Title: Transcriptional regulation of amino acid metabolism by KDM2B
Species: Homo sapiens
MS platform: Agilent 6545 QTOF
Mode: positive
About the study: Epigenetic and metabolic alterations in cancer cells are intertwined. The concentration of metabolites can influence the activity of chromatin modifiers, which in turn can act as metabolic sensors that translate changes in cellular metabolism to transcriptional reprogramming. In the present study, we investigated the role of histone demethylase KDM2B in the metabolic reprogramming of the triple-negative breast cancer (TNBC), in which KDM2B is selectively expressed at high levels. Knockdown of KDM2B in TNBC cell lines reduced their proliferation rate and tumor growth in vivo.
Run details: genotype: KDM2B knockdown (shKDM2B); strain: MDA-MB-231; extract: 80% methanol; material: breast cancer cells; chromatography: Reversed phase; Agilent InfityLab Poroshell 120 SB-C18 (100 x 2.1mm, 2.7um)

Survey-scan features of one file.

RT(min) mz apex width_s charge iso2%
1.23 134.0444 1.1e6 3 - -
1.23 438.9283 1.1e6 5 - -
1.23 283.9877 1.1e6 4 - -
1.23 296.0647 1.1e6 4 - -
1.23 251.9794 1.0e6 4 - -
1.23 281.0946 9.2e5 5 - -
1.23 440.9245 8.2e5 5 - -
1.23 246.1803 8.1e5 3 - -
1.23 449.8809 7.8e5 4 - -
1.23 399.1440 7.7e5 4 - -
1.23 349.1209 6.5e5 4 - -
1.23 498.8825 6.0e5 3 - -
1.23 350.2278 5.1e5 3 - -
1.23 347.9950 5.0e5 7 - -
1.23 341.9458 4.9e5 4 - -
1.23 178.0081 4.7e5 3 - -
1.23 371.1030 4.3e5 4 - -
1.23 500.7797 4.1e5 5 - -
1.23 349.9380 3.8e5 5 - -
1.23 358.8205 3.8e5 5 - -
1.23 460.9095 3.6e5 5 - -
1.23 488.9151 3.5e5 3 - -
1.23 569.8393 3.1e5 4 - -
1.23 375.0891 2.8e5 5 - -
1.23 509.9863 2.3e5 4 - -
1.23 522.7618 1.9e5 5 - -
1.23 591.8222 1.7e5 4 - -
1.24 372.0868 1.6e6 3 - -
1.24 140.0370 1.3e6 4 - -
1.24 86.0604 1.2e6 5 - -
1.24 404.8467 1.1e6 5 - -
1.24 551.8989 9.3e5 4 - -
1.24 386.9927 8.6e5 2 - -
1.24 408.9745 8.6e5 4 - -
1.24 440.8227 8.4e5 4 - -
1.24 573.8820 8.3e5 4 - -
1.24 500.9285 8.3e5 4 - -
1.24 430.9575 8.0e5 3 - -
1.24 445.9719 7.7e5 4 - -
1.24 207.9978 7.2e5 5 - -
1.24 511.8824 6.6e5 5 - -
1.24 336.8384 6.4e5 5 - -
1.24 327.9561 6.2e5 4 - -
1.24 562.9291 6.1e5 3 - -
1.24 498.7822 5.9e5 4 - -
1.24 322.1096 5.5e5 3 - -
1.24 252.1071 5.2e5 3 - -
1.24 330.8936 4.8e5 8 - -
1.24 94.0654 4.4e5 3 - -
1.24 108.0114 4.4e5 3 - -
1.24 400.0495 4.3e5 5 - -
1.24 378.0682 4.0e5 3 - -
1.24 423.9900 3.8e5 3 - -
1.24 276.9845 3.7e5 4 - -
1.24 396.9430 3.7e5 4 - -
1.24 361.0585 3.4e5 4 - -
1.24 390.9978 3.3e5 5 - -
1.24 514.0279 3.2e5 3 - -
1.24 503.9293 3.1e5 3 - -
1.24 560.8840 2.8e5 3 - -
1.24 571.9861 2.8e5 3 - -
1.24 238.0441 2.7e5 3 - -
1.24 481.0171 2.7e5 3 - -
1.24 513.8792 2.6e5 3 - -
1.24 300.8619 2.6e5 6 - -
1.24 524.9819 2.6e5 3 - -
1.24 616.8445 2.4e5 6 - -
1.24 499.0313 2.4e5 4 - -
1.24 631.8391 2.4e5 3 - -
1.24 407.8961 2.3e5 5 - -
1.24 183.0857 2.2e5 4 - -
1.24 394.7969 2.1e5 7 - -
1.24 441.0736 2.1e5 5 - -
1.25 387.9766 1.5e6 3 - -
1.25 301.0285 1.5e6 5 - -
1.25 87.0443 1.3e6 4 - -
1.25 350.1045 1.3e6 4 - -
1.25 331.1105 1.3e6 6 - -
1.25 502.8241 1.2e6 4 - -
1.25 480.8424 1.2e6 3 - -
1.25 382.9662 1.1e6 5 1 -
1.25 100.9886 1.0e6 3 - -
1.25 144.1016 9.8e5 3 - -
1.25 316.1105 8.8e5 2 - -
1.25 254.1490 8.6e5 3 - -
1.25 529.9174 8.2e5 3 - -
1.25 112.9998 8.2e5 3 - -
1.25 540.9462 7.3e5 3 - -
1.25 398.8381 6.7e5 3 - -
1.25 103.0391 6.7e5 19 - -
1.25 622.7830 6.7e5 3 - -
1.25 279.0466 6.4e5 3 - -
1.25 600.8002 5.3e5 3 - -
1.25 462.8051 4.5e5 5 - -
1.25 560.7815 4.2e5 4 - -
1.25 671.8570 4.1e5 3 - -
1.25 620.8861 3.9e5 3 - -
1.25 351.1409 3.9e5 4 - -
1.25 216.0627 3.8e5 3 - -
1.25 543.9491 3.8e5 3 - -
